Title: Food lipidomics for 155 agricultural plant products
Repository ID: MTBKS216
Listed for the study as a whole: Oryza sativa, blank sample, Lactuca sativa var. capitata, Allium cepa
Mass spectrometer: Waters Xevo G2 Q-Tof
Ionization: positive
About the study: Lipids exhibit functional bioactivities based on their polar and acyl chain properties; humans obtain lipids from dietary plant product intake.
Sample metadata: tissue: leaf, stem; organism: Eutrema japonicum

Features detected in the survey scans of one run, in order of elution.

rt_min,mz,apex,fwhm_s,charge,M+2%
6.75,694.429,4.9e2,2,-,-
6.75,715.416,4.4e2,2,-,-
6.75,561.520,3.4e2,2,-,-
6.75,762.703,2.8e2,3,-,-
6.76,779.548,7.9e2,2,-,-
6.76,595.461,5.6e2,3,-,-
6.76,599.501,4.4e2,2,-,-
6.76,712.487,1.3e3,18,-,-
6.76,1465.999,1.3e3,4,1,-
6.76,1439.974,4.8e2,2,-,-
6.76,870.682,4.4e2,3,-,-
6.76,427.383,4.0e2,4,-,-
6.76,717.530,3.7e2,2,-,-
6.77,580.451,2.8e2,6,-,-
6.77,188.958,8.0e2,6,-,-
6.77,716.514,7.6e2,9,-,-
6.77,279.162,5.9e2,2,-,-
6.77,128.106,3.6e2,9,-,-
6.78,892.523,4.5e2,2,-,-
6.78,895.528,3.3e2,4,-,-
6.79,919.725,3.6e2,3,-,-
6.79,599.491,3.0e2,5,-,-
6.79,183.144,3.0e2,3,-,-
6.80,573.487,1.0e3,3,-,-
6.80,779.534,7.9e2,8,1,-
6.80,149.021,6.8e2,3,-,-
6.80,693.431,6.6e2,4,-,-
6.80,1465.991,6.5e2,5,-,-
6.80,883.606,5.8e2,5,1,-
6.80,866.716,4.0e2,5,-,-
6.80,1008.805,3.2e2,6,-,-
6.81,867.637,8.9e2,4,1,-
6.81,169.133,8.7e2,16,-,-
6.81,993.798,6.0e2,6,-,-
6.81,938.739,3.9e2,2,-,-
6.81,1460.935,3.4e2,4,-,-
6.81,670.644,3.0e2,4,-,-
6.81,392.281,2.8e2,4,-,-
6.82,933.727,6.7e2,5,-,-
6.82,562.535,6.3e2,5,-,-
6.82,392.291,5.6e2,5,-,-
6.82,757.550,5.4e2,6,-,-
6.82,906.769,4.5e2,6,-,-
6.82,736.643,3.0e2,4,-,-
6.83,950.753,5.1e2,3,1,-
6.83,992.794,4.8e2,6,-,-
6.84,712.496,9.5e2,5,-,-
6.84,170.131,7.5e2,6,-,-
6.84,873.574,6.3e2,9,-,-
6.84,139.125,4.9e2,6,-,-
6.85,580.461,5.2e2,6,-,-
6.85,783.563,4.9e2,4,-,-
6.85,188.954,3.9e2,4,-,-
6.85,659.571,3.7e2,2,1,-
6.85,758.563,3.6e2,4,-,-
6.85,427.369,3.4e2,4,-,-
6.86,1035.822,5.3e2,3,-,-
6.86,171.149,5.1e2,4,-,-
6.86,599.505,5.0e2,3,-,-
6.86,872.540,4.4e2,4,-,-
6.86,1466.991,4.0e2,4,-,-
6.87,536.431,5.7e2,3,-,-
6.87,562.526,6.5e2,6,-,-
6.87,1465.967,3.5e2,2,-,-
6.87,1034.816,8.4e2,3,-,-
6.87,716.523,7.9e2,18,-,-
6.87,890.741,4.0e2,1,-,-
6.87,824.683,3.7e2,1,-,-
6.87,183.149,3.4e2,5,-,-
6.88,169.138,6.9e2,2,-,-
6.88,279.156,3.5e2,2,-,-
6.88,814.560,8.6e2,4,-,-
6.88,1464.996,5.9e2,4,-,-
6.88,1415.999,4.2e2,1,1,-
6.88,450.357,4.1e2,4,-,-
6.89,784.588,6.3e2,2,-,-
6.89,697.474,5.6e2,7,-,-
6.89,812.690,4.1e2,4,-,-
6.89,719.459,3.2e2,3,-,-
6.89,207.161,2.8e2,4,-,-
6.89,894.552,4.6e2,3,1,-
6.90,1466.018,8.7e2,1,-,-
6.90,665.423,5.8e2,4,-,-
6.90,723.696,4.1e2,2,-,-
6.90,1414.936,3.5e2,2,-,-
6.90,149.933,7.7e2,7,-,-
6.90,1035.837,7.3e2,2,-,-
6.90,603.584,3.8e2,2,-,-
6.90,922.695,3.3e2,3,-,-
6.90,722.702,1.1e3,4,-,-
6.90,616.606,1.1e3,1,1,-
6.90,813.672,5.1e2,5,-,-
6.90,873.590,4.1e2,3,-,-
6.91,693.447,1.1e3,4,-,-
6.91,865.618,8.2e2,3,1,-
6.91,713.492,7.6e2,3,-,-
6.91,756.565,7.6e2,2,-,-
6.91,907.267,1.0e3,2,-,-
6.91,129.103,5.9e2,2,-,-
6.91,780.553,5.2e2,4,-,-
